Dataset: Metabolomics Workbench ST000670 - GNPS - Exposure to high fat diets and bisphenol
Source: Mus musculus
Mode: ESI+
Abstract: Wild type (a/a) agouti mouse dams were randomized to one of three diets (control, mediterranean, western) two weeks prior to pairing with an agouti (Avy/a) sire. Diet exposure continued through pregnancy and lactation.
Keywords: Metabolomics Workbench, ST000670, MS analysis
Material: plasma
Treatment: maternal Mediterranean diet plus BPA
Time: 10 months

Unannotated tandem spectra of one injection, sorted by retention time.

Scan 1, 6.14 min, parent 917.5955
# Large
184.0723 / 219.1733 / 799.5122 / 806.5676 / 807.5707 / 808.5763 / 809.5761 / 816.5844 / 917.5963
# Small
185.0771 / 217.1585 / 346.1786 / 362.1700 / 564.3421 / 581.3481 / 633.4868 / 644.5500 / 675.5266 / 686.3834 / 743.4433 / 757.4958 / 782.5026 / 794.5684 / 800.5774 / 804.5576 / 828.5457 / 859.5881 / 859.6133

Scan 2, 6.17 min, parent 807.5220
# Large
184.0734 / 185.0757 / 804.9875
# Small
86.0979 / 125.0003 / 184.8592 / 184.9605 / 496.3387 / 497.3434

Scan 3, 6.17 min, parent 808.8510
# Large
184.0736 / 185.0764 / 186.0782
# Small
125.0001 / 805.9880

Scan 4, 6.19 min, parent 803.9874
# Large
184.0729 / 782.5684 / 783.5716 / 784.5771
# Small
185.0762 / 621.4862 / 745.4774 / 785.5720

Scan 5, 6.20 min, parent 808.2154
# Large
184.0730 / 185.0760
# Small
124.9998 / 186.0775 / 805.9834

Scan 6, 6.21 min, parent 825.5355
# Large
184.0732 / 807.5690 / 808.5715
# Small
125.0005 / 185.0764 / 186.0767 / 478.3276 / 550.3290

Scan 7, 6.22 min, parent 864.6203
# Large
806.5667 / 864.6224
# Small
184.0723 / 808.5804

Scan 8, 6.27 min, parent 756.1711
# Large
184.0725
# Small
125.0023

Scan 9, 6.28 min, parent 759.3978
# Large
184.0726 / 185.0751
# Small
86.0975 / 124.9998 / 184.8503 / 184.8641 / 184.9600 / 497.3409 / 757.1411

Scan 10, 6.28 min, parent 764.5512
# Large
184.0729 / 579.5319 / 623.5015 / 759.5667
# Small
185.0755

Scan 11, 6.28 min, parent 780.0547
# Large
184.0729 / 579.5320 / 623.5015 / 758.5673 / 759.5680 / 764.5215
# Small
185.0753 / 597.4819 / 721.4765 / 760.5737 / 761.5769

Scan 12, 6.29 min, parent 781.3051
# Large
184.0726 / 579.5320 / 597.4805 / 623.5020 / 721.4738 / 722.4769 / 758.5648 / 759.5718 / 760.5736 / 764.5236
# Small
125.0007 / 146.9809 / 185.0759 / 478.3315 / 575.5025 / 598.4809 / 621.4875 / 623.5349 / 624.5140 / 761.5710

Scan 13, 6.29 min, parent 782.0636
# Large
184.0726 / 780.0615
# Small
86.0973 / 124.9995 / 184.8505 / 184.8630 / 184.9596 / 185.0655 / 185.1666 / 496.3379 / 526.3272

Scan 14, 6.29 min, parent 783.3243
# Large
184.0725 / 185.0750
# Small
86.0975 / 124.9997 / 184.8508 / 184.8638 / 184.9599 / 496.3370 / 781.0624

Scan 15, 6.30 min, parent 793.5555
# Large
184.0727 / 785.5744
# Small
185.0759 / 186.0765 / 745.4732 / 759.5726 / 782.5695

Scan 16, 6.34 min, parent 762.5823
# Large
762.5830
# Small
184.0733 / 185.0764 / 186.0778 / 187.0807 / 579.5342 / 760.1362

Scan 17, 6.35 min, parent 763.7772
# Large
184.0729 / 579.5319 / 623.5012
# Small
185.0762 / 186.0774 / 187.0807 / 580.5328 / 761.5820

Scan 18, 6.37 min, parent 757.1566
# Large
184.0729 / 579.5339
# Small
751.5398

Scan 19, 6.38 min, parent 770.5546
# Large
579.5338 / 580.5375 / 581.5403
# Small
184.0730 / 327.2886 / 753.5549

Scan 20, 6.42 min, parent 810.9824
# Large
184.0736 / 185.0765
# Small
124.9995 / 186.0778 / 786.5881 / 807.9946

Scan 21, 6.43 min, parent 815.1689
# Large
184.0731 / 810.5886 / 811.5924
# Small
185.0760 / 186.0772

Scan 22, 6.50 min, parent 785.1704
# Large
184.0741 / 185.0767
# Small
86.0979 / 125.0005 / 184.9615 / 625.5198 / 782.0664 / 783.0731

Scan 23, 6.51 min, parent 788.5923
# Large
184.0736 / 788.6000
# Small
124.9998 / 185.0765 / 186.0775 / 187.0812 / 647.5000 / 745.4747 / 784.5848 / 785.5884 / 786.0784

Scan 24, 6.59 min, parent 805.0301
# Large
184.0732 / 601.5180 / 784.5847
# Small
624.5621 / 742.5394 / 782.5695 / 783.5746 / 785.5894 / 786.6143 / 796.5829

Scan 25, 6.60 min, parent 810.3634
# Large
184.0734 / 185.0762
# Small
124.9997 / 186.0779 / 807.9983

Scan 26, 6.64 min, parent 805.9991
# Large
184.0732 / 792.5903
# Small
623.5029 / 651.5348 / 734.5685 / 747.4921 / 759.5745 / 784.5834 / 785.5889 / 803.9858

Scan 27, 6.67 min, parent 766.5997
# Large
184.0738 / 625.5195
# Small
757.5498 / 757.6185 / 764.1173

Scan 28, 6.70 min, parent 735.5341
# Large
184.0732 / 185.0761
# Small
124.9998 / 733.2161

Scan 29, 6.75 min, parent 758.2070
# Large
184.0731 / 609.5234 / 744.5858 / 750.5386
# Small
124.9994 / 185.0754 / 756.1489

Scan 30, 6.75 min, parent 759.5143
# Large
184.0731
# Small
185.0758 / 757.6132

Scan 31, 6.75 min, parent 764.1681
# Large
184.0731 / 185.0761 / 186.0772 / 759.5704 / 760.5835
# Small
124.9991 / 187.0800 / 579.5322 / 762.5956

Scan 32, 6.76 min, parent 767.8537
# Large
184.0726 / 626.5213 / 763.5925 / 764.5930
# Small
124.9982 / 185.0764 / 186.0773 / 579.5341 / 625.5255 / 627.5329 / 760.5851 / 766.1143

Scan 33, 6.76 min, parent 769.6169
# Large
184.0731 / 760.5842 / 761.5875
# Small
185.0762 / 626.5205 / 628.5380 / 762.5906 / 767.5738

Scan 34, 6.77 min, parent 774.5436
# Large
184.0731 / 385.2736 / 760.5837 / 761.5861 / 769.5907 / 774.5522
# Small
185.0759 / 390.2759 / 628.5312 / 633.5259 / 762.5841

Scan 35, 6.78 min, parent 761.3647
# Large
184.0734 / 185.0757 / 759.1522
# Small
86.0979 / 125.0001 / 184.8513 / 184.8649 / 184.9606 / 496.3397 / 497.3442

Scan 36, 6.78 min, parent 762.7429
# Large
184.0733 / 185.0762 / 186.0780
# Small
124.9998 / 760.1483

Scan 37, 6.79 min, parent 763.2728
# Large
184.0740 / 185.0767 / 186.0780
# Small
124.9997 / 761.1544

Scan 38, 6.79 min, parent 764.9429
# Large
184.0732 / 185.0766 / 186.0776 / 762.5911
# Small
124.9996 / 187.0806 / 579.5326 / 580.5383

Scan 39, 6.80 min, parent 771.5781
# Large
184.0733 / 760.5848 / 764.5947
# Small
185.0761 / 186.0780 / 599.4959 / 723.4891 / 761.5881 / 763.5965 / 765.6004

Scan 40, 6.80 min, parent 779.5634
# Large
184.0739 / 760.5845 / 771.6071
# Small
185.0766 / 478.3261 / 504.3442 / 577.5198 / 599.5029 / 638.5491 / 723.4961 / 761.5884 / 764.5978 / 779.5623

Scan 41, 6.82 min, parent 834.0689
# Large
184.0733
# Small
86.0979 / 124.9999 / 184.9606 / 524.3706 / 794.6048 / 831.9265

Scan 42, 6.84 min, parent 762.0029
# Large
184.0738 / 185.0766
# Small
125.0001 / 186.0779 / 710.5905 / 759.1456

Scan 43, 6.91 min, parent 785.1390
# Large
184.0723
# Small
124.9991 / 185.0766

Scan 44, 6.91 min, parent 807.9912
# Large
184.0726 / 785.5856 / 786.5992 / 787.6024 / 788.6046
# Small
185.0754 / 625.5151 / 749.5097 / 784.5800 / 789.5944

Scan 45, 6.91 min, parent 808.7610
# Large
184.0729 / 625.5141 / 749.5054 / 786.5983 / 787.6046 / 788.6058
# Small
185.0760 / 603.5303 / 785.5844 / 789.6086

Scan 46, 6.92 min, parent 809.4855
# Large
184.0730
# Small
185.0763 / 603.5398 / 625.5150 / 626.5211 / 749.5089 / 750.5074 / 786.5963 / 787.6029 / 788.6071

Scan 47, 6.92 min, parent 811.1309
# Large
184.0730
# Small
86.0976 / 125.0000 / 184.9604 / 185.0752 / 524.3699 / 808.0016 / 809.0002

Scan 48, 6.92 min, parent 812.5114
# Large
184.0730 / 185.0760
# Small
124.9998 / 186.0776 / 810.0061 / 810.5996

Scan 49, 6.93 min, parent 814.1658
# Large
184.0731 / 185.0762 / 186.0777
# Small
124.9991 / 187.0802 / 811.0021

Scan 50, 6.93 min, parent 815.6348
# Large
184.0734 / 185.0760 / 186.0777 / 813.6071
# Small
187.0808 / 786.6031 / 810.6019

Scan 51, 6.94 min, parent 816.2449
# Large
184.0736 / 185.0765 / 186.0777 / 786.5975 / 810.6028 / 811.6078 / 813.6107 / 814.5876 / 814.6225
# Small
187.0802 / 787.5990 / 787.6199 / 811.5843 / 812.9973 / 813.0460
